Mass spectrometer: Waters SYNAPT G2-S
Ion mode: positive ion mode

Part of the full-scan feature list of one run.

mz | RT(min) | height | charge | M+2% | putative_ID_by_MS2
192.065 | 2.19 | 2.0e4 | - | - |
381.078 | 2.19 | 1.4e4 | - | - |
355.100 | 2.19 | 1.1e4 | - | - |
276.084 | 2.19 | 1.0e4 | - | - |
152.071 | 2.19 | 8.7e3 | - | - |
217.047 | 2.19 | 8.5e3 | - | - |
245.092 | 2.19 | 8.0e3 | - | - |
217.097 | 2.19 | 6.5e3 | - | - |
423.126 | 2.19 | 5.0e3 | - | - |
379.098 | 2.19 | 4.9e3 | - | - |
227.139 | 2.19 | 4.1e3 | - | - |
205.048 | 2.19 | 3.5e3 | - | - |
207.100 | 2.19 | 3.4e3 | - | - |
183.064 | 2.19 | 2.8e3 | - | - |
235.058 | 2.19 | 2.4e3 | - | - |
287.100 | 2.27 | 1.0e6 | - | - |
130.050 | 2.27 | 2.7e5 | 1 | - |
265.117 | 2.27 | 2.3e5 | - | - | C13H16N2O4 [M+H]+
248.091 | 2.27 | 5.1e4 | - | - | C13H14NO4+
243.134 | 2.27 | 4.5e4 | - | - |
136.076 | 2.27 | 3.8e4 | - | - |
129.066 | 2.27 | 3.7e4 | - | - |
247.107 | 2.27 | 2.9e4 | - | - |
220.060 | 2.27 | 2.6e4 | - | - |
147.077 | 2.27 | 2.4e4 | - | - |
421.109 | 2.27 | 1.7e4 | - | - |
401.140 | 2.27 | 1.6e4 | 1 | - |
383.130 | 2.27 | 1.4e4 | 1 | - |
226.108 | 2.27 | 9.7e3 | - | - |
219.112 | 2.27 | 9.6e3 | - | - |
284.091 | 2.27 | 9.3e3 | - | - |
263.102 | 2.27 | 8.9e3 | - | - |
231.112 | 2.27 | 8.9e3 | - | - |
203.081 | 2.27 | 8.2e3 | - | - |
266.138 | 2.27 | 7.7e3 | - | - |
220.096 | 2.27 | 7.7e3 | - | - |
174.055 | 2.27 | 6.9e3 | - | - |
340.102 | 2.27 | 6.5e3 | - | - |
323.073 | 2.27 | 4.5e3 | - | - |
264.085 | 2.27 | 3.7e3 | - | - |
279.092 | 2.27 | 3.2e3 | - | - |
276.123 | 2.27 | 3.2e3 | - | - |
441.136 | 2.27 | 2.8e3 | - | - |
161.060 | 2.27 | 2.7e3 | - | - |
118.065 | 2.33 | 6.2e5 | - | - |
177.055 | 2.33 | 2.4e5 | 1 | - | C10H9O3+
145.028 | 2.33 | 1.3e5 | - | - |
202.047 | 2.33 | 7.0e4 | - | - |
274.068 | 2.33 | 4.9e4 | - | - |
117.033 | 2.33 | 3.2e4 | - | - |
123.044 | 2.33 | 2.9e4 | - | - |
149.060 | 2.33 | 2.4e4 | - | - |
180.065 | 2.33 | 1.1e4 | - | - |
309.083 | 2.33 | 7.0e3 | - | - |
391.099 | 2.42 | 7.8e4 | - | - |
147.044 | 2.42 | 5.0e4 | - | - |
309.141 | 2.42 | 3.2e4 | - | - |
339.104 | 2.42 | 1.0e4 | - | - |
395.131 | 2.42 | 9.6e3 | - | - |
423.161 | 2.42 | 9.2e3 | 1 | - |
229.104 | 2.42 | 9.0e3 | - | - |
393.112 | 2.42 | 8.8e3 | - | - |
326.196 | 2.42 | 8.0e3 | - | - |
425.176 | 2.42 | 6.8e3 | - | - |
156.102 | 2.42 | 5.3e3 | - | - |
204.102 | 2.42 | 4.8e3 | - | - |
332.075 | 2.42 | 4.1e3 | - | - |
163.075 | 2.42 | 3.5e3 | - | - |
249.074 | 2.42 | 3.3e3 | - | - |
224.029 | 2.42 | 3.2e3 | - | - |
253.105 | 2.42 | 3.0e3 | - | - |
302.195 | 2.48 | 6.9e4 | 1 | - |
204.063 | 2.48 | 2.9e4 | - | - |
283.114 | 2.48 | 1.9e4 | - | - |
107.049 | 2.48 | 9.3e3 | - | - |
350.086 | 2.48 | 7.9e3 | - | - |
231.064 | 2.48 | 6.6e3 | - | - |
435.087 | 2.48 | 4.9e3 | - | - |
139.075 | 2.48 | 4.2e3 | - | - |
311.145 | 2.48 | 4.0e3 | - | - |
385.109 | 2.48 | 3.9e3 | - | - |
469.201 | 2.48 | 2.8e3 | - | - |
381.116 | 2.54 | 1.9e4 | - | - |
239.089 | 2.54 | 1.2e4 | - | - |
367.136 | 2.54 | 1.1e4 | - | - |
121.029 | 2.54 | 8.4e3 | - | - |
342.190 | 2.54 | 7.5e3 | - | - |
353.120 | 2.54 | 5.4e3 | - | - |
269.135 | 2.54 | 5.2e3 | - | - |
265.105 | 2.54 | 5.1e3 | - | - |
205.085 | 2.54 | 4.6e3 | - | - |
191.106 | 2.54 | 3.5e3 | - | - |
277.105 | 2.54 | 2.9e3 | - | - |
463.121 | 2.54 | 2.9e3 | - | - |
225.110 | 2.62 | 2.1e5 | - | - |
369.151 | 2.62 | 1.7e5 | - | - |
135.044 | 2.62 | 4.0e4 | - | - |
328.211 | 2.62 | 1.4e4 | 1 | - |
377.083 | 2.62 | 1.2e4 | - | - |
149.096 | 2.62 | 8.6e3 | - | - |
355.099 | 2.62 | 6.2e3 | - | - |
247.094 | 2.62 | 6.2e3 | - | - |
301.119 | 2.62 | 4.7e3 | - | - |
249.110 | 2.62 | 4.6e3 | - | - |
306.097 | 2.62 | 4.3e3 | - | - |
107.085 | 2.62 | 4.3e3 | - | - |
167.107 | 2.62 | 3.9e3 | - | - |
263.089 | 2.62 | 3.0e3 | - | - |
242.080 | 2.62 | 2.8e3 | - | - |
373.146 | 2.62 | 2.8e3 | - | - |
231.101 | 2.62 | 2.6e3 | - | - |
211.144 | 2.68 | 3.7e4 | - | - |
374.083 | 2.68 | 3.6e4 | - | - |
330.226 | 2.68 | 9.4e3 | - | - |
303.084 | 2.68 | 5.4e3 | - | - |
170.060 | 2.68 | 3.9e3 | - | - |
479.116 | 2.68 | 3.1e3 | - | - |
451.192 | 2.76 | 3.8e4 | 1 | - |
237.073 | 2.76 | 2.3e4 | 1 | - |
130.065 | 2.76 | 2.0e4 | - | - |
199.021 | 2.76 | 1.9e4 | - | - |
267.120 | 2.76 | 1.8e4 | - | - |
177.127 | 2.76 | 1.2e4 | - | - |
176.071 | 2.76 | 8.7e3 | - | - |
429.210 | 2.76 | 8.0e3 | - | - |
453.207 | 2.76 | 5.1e3 | - | - |
409.110 | 2.76 | 4.5e3 | - | - |
217.159 | 2.76 | 3.6e3 | - | - |
251.126 | 2.76 | 3.4e3 | - | - |
145.102 | 2.76 | 2.4e3 | - | - |
206.079 | 2.82 | 6.6e4 | - | - |
290.100 | 2.82 | 3.0e4 | - | - |
151.075 | 2.82 | 1.3e4 | - | - |
193.086 | 2.82 | 1.2e4 | - | - |
109.065 | 2.82 | 9.2e3 | - | - |
113.986 | 2.82 | 3.0e3 | - | - |
344.206 | 2.90 | 3.0e4 | 1 | - |
191.070 | 2.90 | 1.9e4 | - | - |
397.110 | 2.90 | 1.7e4 | 1 | - |
137.060 | 2.90 | 1.1e4 | - | - |
296.149 | 2.90 | 1.1e4 | - | - |
272.185 | 2.90 | 1.0e4 | - | - |
221.079 | 2.90 | 9.3e3 | - | - |
233.079 | 2.90 | 4.2e3 | - | - |
279.131 | 2.96 | 1.8e5 | - | - |
305.110 | 2.96 | 3.1e4 | - | - |
208.095 | 2.96 | 2.5e4 | - | - |
399.125 | 2.96 | 1.7e4 | 1 | - |
407.094 | 2.96 | 1.7e4 | - | - |
288.084 | 2.96 | 1.0e4 | - | - |
130.050 | 2.96 | 1.0e4 | - | - |
223.094 | 2.96 | 7.4e3 | - | - |
427.192 | 2.96 | 6.0e3 | - | - |
262.106 | 2.96 | 4.3e3 | - | - |
307.114 | 2.96 | 3.6e3 | - | - |
111.081 | 2.96 | 3.3e3 | - | - |
293.147 | 2.96 | 2.5e3 | - | - |
227.126 | 2.96 | 2.4e3 | - | - |
207.100 | 3.01 | 5.5e3 | - | - |
149.060 | 3.01 | 4.0e3 | - | - |
367.100 | 3.01 | 2.6e3 | - | - |
521.234 | 3.09 | 2.3e4 | - | - |
323.157 | 3.09 | 7.3e3 | - | - |
209.080 | 3.09 | 5.8e3 | - | - |
123.081 | 3.09 | 5.2e3 | - | - |
395.132 | 3.09 | 4.6e3 | - | - |
461.104 | 3.09 | 3.9e3 | - | - |
191.070 | 3.15 | 3.6e4 | - | - |
365.120 | 3.15 | 5.9e3 | - | - |
393.115 | 3.15 | 4.0e3 | - | - |
148.076 | 3.15 | 3.6e3 | - | - |
238.053 | 3.15 | 3.0e3 | - | - |
387.162 | 3.23 | 1.2e5 | - | - |
284.185 | 3.23 | 6.3e4 | - | - |
293.137 | 3.23 | 1.5e4 | - | - |
235.058 | 3.23 | 1.3e4 | - | - |
463.156 | 3.23 | 1.2e4 | - | - |
327.104 | 3.23 | 1.1e4 | - | - |
409.145 | 3.23 | 6.7e3 | 1 | - |
247.132 | 3.23 | 6.5e3 | - | - |
291.130 | 3.23 | 6.4e3 | - | - |
449.176 | 3.23 | 5.5e3 | - | - |
225.110 | 3.23 | 5.5e3 | - | - |
275.128 | 3.23 | 5.0e3 | - | - |
107.049 | 3.23 | 4.2e3 | - | - |
229.122 | 3.23 | 4.0e3 | - | - |
201.126 | 3.23 | 3.2e3 | - | - |
119.050 | 3.23 | 3.0e3 | - | - |
265.142 | 3.23 | 2.5e3 | - | - |
429.172 | 3.23 | 2.5e3 | - | - |
483.145 | 3.29 | 1.0e4 | - | - |
130.065 | 3.29 | 7.7e3 | - | - |
188.071 | 3.29 | 6.7e3 | - | - |
160.075 | 3.29 | 3.1e3 | - | - |
146.060 | 3.29 | 2.8e3 | - | - |
346.222 | 3.37 | 3.5e4 | - | - |
345.151 | 3.37 | 2.2e4 | - | - |
385.146 | 3.37 | 1.2e4 | 1 | - |
473.197 | 3.37 | 3.5e3 | - | - |
135.044 | 3.43 | 9.8e3 | - | - |
